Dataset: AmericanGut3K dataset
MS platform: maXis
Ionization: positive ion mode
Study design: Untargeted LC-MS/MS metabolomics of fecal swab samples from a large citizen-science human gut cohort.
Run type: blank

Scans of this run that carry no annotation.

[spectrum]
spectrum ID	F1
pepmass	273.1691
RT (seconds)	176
#m/z|height
153.0925|0.12
202.9730|0.08
273.1660|1.00

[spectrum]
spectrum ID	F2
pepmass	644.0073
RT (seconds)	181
#m/z|height
135.0046|0.06
157.9505|0.10
229.0408|0.08
246.8991|0.10
248.9112|0.05
257.0705|0.07
285.9521|0.05
303.0328|0.06
312.9756|0.07
330.9422|0.05
339.2199|0.09
381.8490|0.09
410.7478|0.07
495.0659|0.11
496.9356|0.07
519.0494|0.07
546.1285|0.10
549.1011|0.05
568.3871|0.09
581.9762|0.07
583.0251|0.08
589.1633|0.07
601.9858|0.06
602.0228|0.16
607.5324|0.05
628.1043|0.08
640.0839|0.07
640.9286|0.13
640.9900|0.17
641.4950|0.09
644.0134|1.00

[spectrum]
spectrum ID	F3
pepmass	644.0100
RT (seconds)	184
#m/z|height
142.9315|0.07
178.9916|0.04
243.9476|0.06
248.9774|0.06
267.9438|0.06
268.1233|0.06
296.9426|0.06
306.8592|0.05
374.8282|0.06
396.7567|0.05
448.7723|0.06
480.9369|0.07
539.9529|0.04
542.0071|0.12
554.8864|0.04
564.1126|0.07
566.9584|0.07
598.3099|0.06
598.7786|0.05
602.0455|0.08
602.6603|0.06
623.0506|0.06
628.0958|0.04
641.0078|0.34
642.3088|0.05
644.0086|1.00

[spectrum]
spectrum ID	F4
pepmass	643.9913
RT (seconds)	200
#m/z|height
161.1389|0.15
170.9722|0.28
251.1229|0.16
287.2046|0.19
288.9259|0.19
297.7295|0.33
313.9502|0.25
327.9853|0.22
330.9798|0.15
352.9652|0.16
371.9638|0.19
416.9811|0.16
437.9334|0.29
438.2816|0.21
459.8648|0.26
463.5013|0.21
470.9253|0.15
472.9006|0.28
517.7095|0.14
563.0015|0.22
575.8282|0.21
580.8904|0.22
582.7896|0.14
582.8552|0.16
582.9227|0.18
586.7233|0.22
602.0228|1.00
603.0115|0.19
640.9972|0.44
641.1214|0.15
641.5007|0.35

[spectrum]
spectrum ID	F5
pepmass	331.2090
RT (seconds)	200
#m/z|height
129.1058|0.06
132.0981|0.06
163.0295|0.06
168.9167|0.04
208.9563|0.06
214.0541|0.06
227.1982|0.04
228.2085|0.05
231.9835|0.07
241.0282|0.06
253.1460|0.06
267.8857|0.04
308.0384|0.05
325.8698|0.04
329.1000|0.08
329.1378|0.04
331.2120|1.00

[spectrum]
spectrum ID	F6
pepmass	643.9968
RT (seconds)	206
#m/z|height
107.0844|0.27
125.9889|0.26
147.0825|0.23
150.8973|0.18
202.9224|0.17
234.1328|0.23
243.9339|0.21
292.9371|0.14
298.1013|0.21
302.8823|0.17
331.0289|0.17
333.9733|0.18
343.0248|0.21
347.3450|0.18
380.0821|0.23
397.9703|0.17
412.9493|0.14
423.0051|0.22
456.0386|0.22
462.8644|0.18
477.4980|0.28
483.8080|0.35
504.7902|0.19
562.0461|0.21
565.9960|0.18
579.8299|0.20
583.0200|0.23
602.0175|0.22
608.9626|0.18
612.9481|0.18
620.7500|0.19
622.0219|0.18
632.7003|0.17
638.0020|0.20
640.9991|1.00
641.5036|0.24

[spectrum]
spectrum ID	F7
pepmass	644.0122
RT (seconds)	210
#m/z|height
135.9922|0.04
240.9864|0.05
245.9539|0.04
253.0120|0.05
270.9567|0.04
294.9411|0.06
312.9403|0.04
320.1707|0.05
334.1596|0.05
337.0057|0.07
348.8409|0.05
397.9386|0.05
428.8255|0.04
454.9658|0.04
460.9231|0.05
470.9461|0.08
485.2025|0.05
517.0175|0.04
517.9940|0.04
534.1116|0.08
538.8802|0.06
602.0267|0.22
618.8333|0.04
622.0139|0.05
622.8695|0.05
631.7377|0.04
640.8002|0.05
640.9944|0.25
641.5065|0.05
641.5388|0.05
641.5828|0.05
642.0289|0.05
644.0128|1.00

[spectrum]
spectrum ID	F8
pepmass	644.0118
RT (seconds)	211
#m/z|height
203.1070|0.06
206.9505|0.07
242.9532|0.07
274.9272|0.07
288.9827|0.07
332.9859|0.06
371.4271|0.08
377.0255|0.04
395.9791|0.09
400.1076|0.05
401.7745|0.05
412.9300|0.05
424.1381|0.04
447.0867|0.05
453.7421|0.04
453.9857|0.04
456.1523|0.07
482.8258|0.05
494.0281|0.06
507.7562|0.06
527.4255|0.09
542.0248|0.08
558.9725|0.05
562.0098|0.05
574.4136|0.04
582.8682|0.06
584.8788|0.07
585.2091|0.04
600.6108|0.06
601.0522|0.07
602.0087|0.11
603.3666|0.05
622.0661|0.05
629.0117|0.04
640.9948|0.24
644.0066|1.00

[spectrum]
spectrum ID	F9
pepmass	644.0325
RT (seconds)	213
#m/z|height
165.9384|0.65
167.9403|0.51
208.9637|0.51
209.1322|0.62
232.9837|0.92
234.9029|0.49
240.8916|0.57
241.8741|0.46
261.8666|0.49
266.9211|0.57
311.9490|0.49
328.9531|0.54
331.2994|0.70
349.1376|0.65
365.1386|0.43
416.9653|0.57
460.9815|0.59
512.9237|0.84
513.9734|0.62
563.0460|0.65
582.0182|0.95
583.0187|0.59
636.8383|0.54
641.2614|1.00
641.4969|0.54

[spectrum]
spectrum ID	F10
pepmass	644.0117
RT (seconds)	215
#m/z|height
146.9834|0.06
216.9127|0.06
220.9636|0.06
221.1331|0.07
249.9861|0.07
288.8354|0.06
297.1579|0.06
299.0435|0.06
311.9528|0.05
364.9376|0.07
366.9803|0.09
378.9490|0.05
393.9720|0.04
398.7447|0.05
403.1518|0.05
411.9094|0.09
492.9504|0.08
500.8689|0.05
522.8198|0.07
523.0044|0.05
576.9439|0.05
602.0081|0.10
624.9058|0.06
640.9870|0.13
641.5007|0.07
644.0118|1.00

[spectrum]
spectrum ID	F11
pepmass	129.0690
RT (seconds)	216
#m/z|height
128.0660|0.14
128.9508|0.05
129.0367|0.12
129.0707|1.00

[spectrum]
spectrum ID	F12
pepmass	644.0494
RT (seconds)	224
#m/z|height
100.9489|0.50
104.9917|0.41
226.9515|0.41
238.9360|0.44
252.7968|0.35
259.1051|0.33
263.0026|0.54
277.0140|0.46
316.3037|0.39
334.2610|0.35
390.8861|0.41
414.9636|0.76
426.0471|0.30
454.9794|0.59
467.0621|0.43
467.7070|0.37
489.3494|0.41
540.0051|0.35
547.8392|0.46
569.0365|0.31
571.0464|0.33
599.9761|0.37
602.8329|0.72
624.0435|0.44
638.8511|0.43
641.0017|1.00
641.5015|0.69
642.0144|0.54

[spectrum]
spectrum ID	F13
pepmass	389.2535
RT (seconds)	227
#m/z|height
113.1318|0.03
131.9321|0.02
136.0060|0.03
148.0391|0.04
174.9921|0.03
183.1389|0.04
193.1620|0.04
256.7586|0.03
291.1161|0.04
327.9653|0.02
352.1042|0.02
363.2804|0.04
370.7415|0.02
375.1645|0.05
387.1516|0.03
387.2406|0.22
389.2516|1.00

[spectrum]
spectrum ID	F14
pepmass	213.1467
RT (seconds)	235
#m/z|height
84.9551|0.07
149.9388|0.06
154.9903|0.07
162.0059|0.13
195.1243|0.14
210.9406|0.12
213.1484|1.00

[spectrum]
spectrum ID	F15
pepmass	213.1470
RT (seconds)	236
#m/z|height
132.1092|0.05
141.1035|0.06
149.9420|0.07
170.1910|0.07
171.9875|0.10
190.0598|0.10
207.0526|0.07
213.1445|1.00

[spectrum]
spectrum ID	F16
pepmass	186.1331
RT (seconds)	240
#m/z|height
77.0019|0.04
79.0225|0.04
93.0391|0.10
95.0162|0.06
114.9708|0.05
126.0935|0.06
126.9656|0.06
127.0709|0.05
127.0941|0.19
140.9523|0.05
143.9962|0.06
144.8960|0.05
145.1039|0.16
163.1169|1.00
164.1245|0.07
181.1282|0.39
186.1337|0.12

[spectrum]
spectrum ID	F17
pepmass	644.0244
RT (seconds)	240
#m/z|height
155.0467|0.30
188.0887|0.24
233.9725|0.20
254.9101|0.28
270.8877|0.15
290.9269|0.27
375.0201|0.21
417.9874|0.20
462.8851|0.18
485.2103|0.18
528.8073|0.23
529.7730|0.17
533.0981|0.15
574.6943|0.17
577.4426|0.21
581.9893|0.21
596.0135|0.24
602.0287|0.22
617.9952|0.16
639.9714|0.19
641.0186|1.00
641.5222|0.21
642.0138|0.17

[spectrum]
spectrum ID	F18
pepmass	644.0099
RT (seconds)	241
#m/z|height
152.8808|0.05
155.0602|0.05
162.9971|0.07
323.0134|0.05
376.6649|0.04
422.0821|0.08
450.8999|0.06
476.2330|0.08
480.9258|0.06
507.1577|0.07
533.9511|0.05
568.8544|0.05
592.3626|0.08
592.8253|0.04
600.9213|0.07
600.9825|0.05
602.0691|0.06
607.1196|0.05
615.4079|0.06
622.0010|0.12
626.0644|0.07
639.9874|0.04
640.9978|0.07
641.5141|0.07
644.0071|1.00

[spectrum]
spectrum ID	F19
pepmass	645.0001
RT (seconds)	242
#m/z|height
80.9479|0.50
155.0096|0.56
177.9998|0.53
222.9085|0.61
246.9076|0.89
293.9294|0.50
335.9954|0.61
357.0344|0.61
362.8334|0.44
376.9034|0.58
439.0634|0.72
468.0070|0.89
545.2549|0.81
550.0071|0.75
551.9297|0.67
551.9691|0.69
552.9678|0.61
565.9831|0.61
574.9114|0.61
601.5259|0.69
608.0259|0.56
641.0038|1.00
641.5241|0.81

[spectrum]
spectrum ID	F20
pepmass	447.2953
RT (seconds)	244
#m/z|height
181.0273|0.09
204.8710|0.07
212.0232|0.07
230.8774|0.07
259.1078|0.05
293.9056|0.05
330.1842|0.07
337.0808|0.05
361.1335|0.06
363.0376|0.05
369.1550|0.05
404.9795|0.05
408.0349|0.07
428.3136|0.04
434.9448|0.06
439.8871|0.05
447.2903|1.00

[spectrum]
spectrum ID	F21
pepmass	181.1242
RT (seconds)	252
#m/z|height
109.1047|0.08
113.9657|0.07
115.9796|0.09
122.9962|0.10
123.0828|0.09
135.1201|0.27
141.0254|0.11
142.9990|0.12
148.9801|0.09
163.1135|0.05
181.1219|1.00

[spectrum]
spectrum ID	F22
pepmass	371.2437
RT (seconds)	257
#m/z|height
111.0541|0.15
121.0270|0.20
134.0668|0.26
163.0503|0.15
182.9962|0.14
221.1190|0.20
227.9221|0.18
233.9381|0.26
233.9689|0.22
244.9204|0.15
247.9347|0.26
250.1707|0.16
290.9330|0.15
299.7155|0.24
304.8708|0.18
305.2150|0.15
322.9494|0.23
331.1535|0.17
338.6859|0.29
338.9966|0.52
348.9991|0.20
349.1356|0.15
353.9590|0.15
371.2405|1.00

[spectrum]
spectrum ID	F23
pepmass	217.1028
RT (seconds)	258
#m/z|height
116.9929|0.12
136.9174|0.07
151.9405|0.13
192.9476|0.06
198.1867|0.06
202.0816|0.06
207.9461|0.06
217.1062|1.00

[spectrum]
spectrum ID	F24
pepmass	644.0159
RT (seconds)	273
#m/z|height
139.0332|0.09
267.9504|0.08
269.0358|0.12
370.9962|0.09
379.9186|0.11
429.0086|0.10
436.9316|0.08
439.0317|0.11
453.9879|0.06
459.8839|0.08
493.9991|0.06
494.9925|0.08
521.7000|0.08
537.2745|0.07
550.3408|0.09
550.6494|0.06
557.2281|0.08
559.9637|0.08
561.9347|0.07
579.6471|0.06
585.0136|0.10
598.0239|0.15
602.0093|0.07
606.3529|0.07
607.0318|0.07
620.3369|0.11
620.9911|0.08
623.0347|0.09
635.9963|0.08
641.0161|0.09
641.6587|0.09
644.0078|1.00

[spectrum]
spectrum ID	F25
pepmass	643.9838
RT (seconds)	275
#m/z|height
126.0886|0.93
156.9864|0.63
188.9239|0.70
190.8977|0.67
273.0680|1.00
295.9875|0.87
302.0203|0.90
305.8009|0.73
364.0030|0.80
405.0373|0.73
470.2448|0.77
492.9824|0.63
531.0140|0.70
543.0358|0.57
548.0704|0.57
559.0483|0.87
577.9742|0.63
619.0006|0.83

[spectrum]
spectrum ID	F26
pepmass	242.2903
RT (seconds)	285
#m/z|height
85.0975|0.06
95.0859|0.06
116.1094|0.06
149.9772|0.11
150.0262|0.06
166.0886|0.06
184.2127|0.05
212.0738|0.06
223.1868|0.06
233.1261|0.07
242.2878|1.00

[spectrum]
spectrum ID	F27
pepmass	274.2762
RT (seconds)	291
#m/z|height
93.0697|0.11
95.8719|0.08
133.1019|0.08
163.0464|0.07
198.9319|0.07
229.9963|0.09
241.0170|0.10
255.1182|0.08
256.2608|0.20
274.2735|1.00

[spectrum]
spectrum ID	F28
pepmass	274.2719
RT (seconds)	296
#m/z|height
176.9778|0.03
189.0872|0.05
204.9746|0.06
212.2058|0.06
213.0794|0.05
228.2357|0.04
231.1423|0.06
231.9885|0.03
232.9014|0.04
246.1006|0.06
246.9919|0.05
256.1306|0.04
274.2749|1.00

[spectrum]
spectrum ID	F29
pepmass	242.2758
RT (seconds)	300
#m/z|height
85.1019|0.72
114.0724|0.94
155.9732|0.58
157.9998|0.61
161.0593|0.67
192.9083|0.53
200.9509|0.53
209.1924|1.00
212.9846|0.56
223.2130|1.00
239.0876|0.58

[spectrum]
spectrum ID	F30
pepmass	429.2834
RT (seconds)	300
#m/z|height
107.0489|0.10
155.0001|0.14
184.9957|0.07
215.0334|0.10
237.9441|0.08
343.9725|0.06
346.2036|0.08
409.2711|0.06
411.1691|0.06
427.3071|0.05
429.2852|1.00

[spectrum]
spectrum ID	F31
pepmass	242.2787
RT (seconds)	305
#m/z|height
85.1017|1.00
86.1054|0.49
96.0548|0.46
165.0598|0.75
202.8654|0.29
237.8834|0.42

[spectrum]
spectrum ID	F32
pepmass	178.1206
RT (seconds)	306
#m/z|height
91.0551|0.14
119.0454|0.10
159.0215|0.07
172.9463|0.06
178.1236|1.00

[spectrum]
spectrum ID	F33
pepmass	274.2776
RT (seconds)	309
#m/z|height
175.0344|0.04
210.8970|0.05
210.9224|0.05
228.8934|0.06
230.2353|0.06
256.2650|0.13
272.2610|0.04
274.2751|1.00

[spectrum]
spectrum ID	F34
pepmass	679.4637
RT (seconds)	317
#m/z|height
136.9164|0.04
211.9086|0.08
229.1591|0.05
254.2474|0.05
274.2709|0.07
278.0490|0.05
299.1196|0.04
382.2461|0.06
398.8267|0.04
409.8571|0.06
437.1829|0.04
445.3783|0.05
462.0146|0.04
475.9981|0.05
518.9562|0.06
523.1051|0.05
530.9335|0.05
540.6789|0.04
566.9810|0.04
620.8725|0.06
624.1916|0.06
627.8997|0.06
647.6878|0.09
663.4446|0.04
676.4351|0.04
677.1424|0.06
679.4660|1.00

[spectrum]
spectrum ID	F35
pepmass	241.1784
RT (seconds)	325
#m/z|height
130.9685|0.54
142.9432|1.00
170.9216|0.89
223.0973|0.51

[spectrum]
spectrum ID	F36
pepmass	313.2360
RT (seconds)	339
#m/z|height
81.0700|0.97
93.0740|1.00
95.0841|0.47
119.0852|0.82
187.0258|0.62
226.1879|0.57
254.2170|0.50
254.2532|0.45
279.1964|0.65
279.2487|0.72
297.2517|0.47

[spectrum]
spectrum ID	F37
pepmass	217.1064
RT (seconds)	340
#m/z|height
123.1147|0.08
151.9355|0.12
186.0668|0.07
192.9988|0.09
198.0898|0.05
199.0479|0.06
217.1092|1.00

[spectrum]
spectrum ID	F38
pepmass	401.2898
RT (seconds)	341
#m/z|height
115.9556|0.05
143.0095|0.15
153.0035|0.05
160.9677|0.07
205.9613|0.05
241.1277|0.07
247.9253|0.07
270.9196|0.07
283.1711|0.05
300.1344|0.05
300.1742|0.08
311.9078|0.06
325.9769|0.06
326.9906|0.06
335.9863|0.18
357.9354|0.06
361.1154|0.05
364.9801|0.06
399.2396|0.04
399.2741|0.12
401.2840|1.00

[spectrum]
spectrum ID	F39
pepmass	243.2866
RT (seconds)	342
#m/z|height
84.0490|0.11
85.1047|0.17
123.1158|0.10
134.8774|0.18
142.1574|0.12
159.0779|0.10
200.1879|0.15
218.9491|0.07
243.2875|1.00

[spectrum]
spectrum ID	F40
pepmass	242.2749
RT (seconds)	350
#m/z|height
85.1021|1.00
169.2023|0.57
